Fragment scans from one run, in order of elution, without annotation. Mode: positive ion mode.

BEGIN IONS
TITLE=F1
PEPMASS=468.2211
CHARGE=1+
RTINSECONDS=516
137.059 18
147.044 23
149.059 10
153.054 14
155.070 38
167.070 72
175.075 100
181.050 18
181.086 70
193.086 21
205.086 12
208.073 11
271.095 12
297.112 12
301.107 28
329.137 29
346.140 16
347.148 55
END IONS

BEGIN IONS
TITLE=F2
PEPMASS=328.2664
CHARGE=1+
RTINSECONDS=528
75.026 79
98.984 100
131.049 6
133.065 5
137.060 49
151.039 9
162.067 7
167.069 7
175.075 7
248.081 5
249.092 6
251.070 9
279.065 32
279.096 4
283.096 7
286.221 7
296.068 6
311.090 86
END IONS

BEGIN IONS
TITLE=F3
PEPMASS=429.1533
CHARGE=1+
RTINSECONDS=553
50.928 4
137.060 11
203.070 8
231.065 13
232.070 100
233.080 12
291.100 6
295.344 6
342.728 6
END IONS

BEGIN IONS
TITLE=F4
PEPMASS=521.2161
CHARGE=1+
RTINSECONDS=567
137.060 100
147.044 5
151.075 9
161.059 23
167.070 5
175.075 8
189.091 25
207.101 6
219.101 8
225.093 5
261.090 6
265.085 6
277.086 7
289.087 7
297.112 16
321.109 6
340.132 16
511.359 5
END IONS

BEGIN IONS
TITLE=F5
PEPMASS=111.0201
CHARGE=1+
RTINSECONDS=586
69.070 100
72.937 57
77.999 64
87.004 54
88.004 64
91.054 44
93.070 46
END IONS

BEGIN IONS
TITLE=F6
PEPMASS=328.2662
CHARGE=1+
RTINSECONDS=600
75.026 100
93.036 9
95.049 3
95.086 4
98.984 36
109.065 3
109.101 4
117.073 13
123.080 3
137.060 23
249.091 4
251.071 3
277.086 3
278.090 4
283.098 7
286.220 13
299.127 3
304.230 4
END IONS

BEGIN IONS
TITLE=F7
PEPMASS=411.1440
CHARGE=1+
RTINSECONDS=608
121.065 32
167.069 10
177.055 11
191.071 16
202.770 7
228.197 6
261.089 9
273.091 35
279.099 9
289.085 8
291.100 11
292.108 9
303.103 7
304.110 36
307.094 11
319.094 7
322.119 100
340.751 8
END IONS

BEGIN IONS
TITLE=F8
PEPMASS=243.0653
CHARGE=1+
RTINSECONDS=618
67.064 6
81.070 7
100.006 9
113.059 14
137.911 7
141.959 10
160.989 10
169.088 7
243.065 100
END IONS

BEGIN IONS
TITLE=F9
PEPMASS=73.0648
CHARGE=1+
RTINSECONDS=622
51.494 12
73.065 100
END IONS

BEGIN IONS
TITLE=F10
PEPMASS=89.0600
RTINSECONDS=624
70.065 100
72.044 98
72.081 41
72.926 17
END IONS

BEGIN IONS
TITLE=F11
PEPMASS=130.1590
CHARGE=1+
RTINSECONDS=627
68.994 4
72.937 6
77.999 13
82.996 3
84.081 2
87.004 9
89.060 4
111.968 5
112.967 11
113.964 100
114.967 3
127.979 9
130.159 5
END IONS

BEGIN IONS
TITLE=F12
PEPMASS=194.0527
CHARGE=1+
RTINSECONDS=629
71.013 4
71.940 4
72.937 12
81.033 5
89.060 8
93.070 3
111.968 5
112.967 15
113.964 100
127.979 7
131.974 3
163.075 4
177.054 3
194.053 6
END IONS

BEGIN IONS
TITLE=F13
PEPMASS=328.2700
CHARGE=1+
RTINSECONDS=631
67.054 4
75.026 100
79.054 3
81.070 3
89.042 4
93.037 7
93.070 4
95.086 3
98.984 18
100.112 3
105.070 3
107.086 3
117.073 11
121.101 3
147.117 3
275.200 3
286.219 15
304.230 6
END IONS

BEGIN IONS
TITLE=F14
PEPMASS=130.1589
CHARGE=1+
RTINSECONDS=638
68.993 3
72.937 5
77.999 12
82.996 3
84.081 3
87.004 9
89.059 5
111.968 4
112.967 12
113.963 100
114.965 3
127.979 8
130.159 6
END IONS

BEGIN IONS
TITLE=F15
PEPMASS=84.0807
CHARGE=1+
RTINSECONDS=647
56.050 100
84.081 49
END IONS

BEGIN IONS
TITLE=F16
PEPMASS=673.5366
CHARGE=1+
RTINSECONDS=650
62.974 2
63.043 2
75.026 100
93.037 6
117.073 33
266.963 3
280.330 3
286.219 23
293.210 3
304.230 9
328.266 11
535.547 3
664.679 3
END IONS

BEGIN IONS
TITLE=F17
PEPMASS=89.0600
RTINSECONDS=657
70.065 84
72.044 100
72.081 28
END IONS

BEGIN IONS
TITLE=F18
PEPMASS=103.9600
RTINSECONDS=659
58.066 72
60.045 100
60.081 41
61.040 54
72.919 46
95.049 58
END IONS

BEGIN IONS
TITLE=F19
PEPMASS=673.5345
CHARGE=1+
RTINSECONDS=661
75.026 100
89.042 2
93.037 8
117.073 38
247.223 2
286.219 23
304.230 9
328.267 11
624.750 2
END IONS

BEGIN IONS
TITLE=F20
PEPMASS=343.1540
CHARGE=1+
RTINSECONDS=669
53.967 2
54.906 2
67.054 3
75.026 91
79.978 3
80.002 2
93.037 5
98.984 4
105.033 88
117.073 6
163.075 100
240.213 3
258.224 7
284.204 4
301.142 7
END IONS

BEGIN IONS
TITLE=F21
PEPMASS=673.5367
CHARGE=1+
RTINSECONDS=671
75.026 100
93.037 6
117.073 26
286.219 20
304.228 8
328.266 10
END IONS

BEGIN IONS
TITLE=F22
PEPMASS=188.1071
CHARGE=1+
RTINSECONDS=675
54.044 3
58.902 3
69.045 100
75.026 35
82.979 3
88.909 3
95.032 4
95.085 4
101.964 4
105.953 15
106.904 9
123.078 3
123.964 7
145.059 33
147.931 17
171.074 5
173.084 18
188.108 19
END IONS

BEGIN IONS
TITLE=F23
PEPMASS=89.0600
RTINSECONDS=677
63.894 16
70.065 58
72.044 100
72.081 28
END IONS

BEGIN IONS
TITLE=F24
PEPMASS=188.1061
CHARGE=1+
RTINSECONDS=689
69.045 100
75.026 35
77.022 4
95.032 5
102.037 5
105.954 15
106.905 12
120.047 4
123.977 3
125.096 5
125.971 4
127.914 3
145.059 27
147.931 7
151.938 4
171.074 4
173.084 6
188.106 5
END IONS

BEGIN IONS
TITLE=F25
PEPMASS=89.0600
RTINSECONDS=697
56.050 34
66.980 36
70.065 100
72.044 86
72.080 63
END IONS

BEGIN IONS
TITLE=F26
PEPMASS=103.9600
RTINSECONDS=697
51.873 39
59.619 42
60.081 100
85.184 51
98.446 40
99.671 45
END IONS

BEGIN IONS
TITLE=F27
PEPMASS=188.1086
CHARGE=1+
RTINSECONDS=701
57.070 4
69.045 100
69.914 3
70.048 5
73.954 3
75.026 45
77.022 8
95.032 5
105.953 6
106.904 7
136.900 4
145.060 23
146.062 4
147.931 7
169.097 5
171.075 5
173.084 5
188.107 14
END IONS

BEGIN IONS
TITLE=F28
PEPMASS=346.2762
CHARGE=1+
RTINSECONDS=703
75.026 100
76.025 3
89.042 3
93.037 6
117.073 15
230.211 4
242.229 4
260.239 2
286.219 68
287.222 8
304.230 17
END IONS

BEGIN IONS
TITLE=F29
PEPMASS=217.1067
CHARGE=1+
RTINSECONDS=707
55.054 4
69.070 4
83.049 16
101.060 7
111.044 32
111.117 4
155.070 81
173.081 60
176.183 4
199.097 5
208.901 4
217.105 100
END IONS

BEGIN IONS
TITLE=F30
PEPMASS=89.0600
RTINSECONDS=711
52.944 35
56.050 37
70.065 36
72.044 100
72.081 84
END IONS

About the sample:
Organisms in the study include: Bacteria, Fungi
MS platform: Q Exactive Plus
Study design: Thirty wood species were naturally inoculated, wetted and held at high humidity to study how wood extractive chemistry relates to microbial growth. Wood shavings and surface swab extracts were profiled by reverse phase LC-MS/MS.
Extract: 50% methanol soak
Material: wood shavings extract
Method: reverse phase LC-MS/MS, Q Exactive Plus
Study: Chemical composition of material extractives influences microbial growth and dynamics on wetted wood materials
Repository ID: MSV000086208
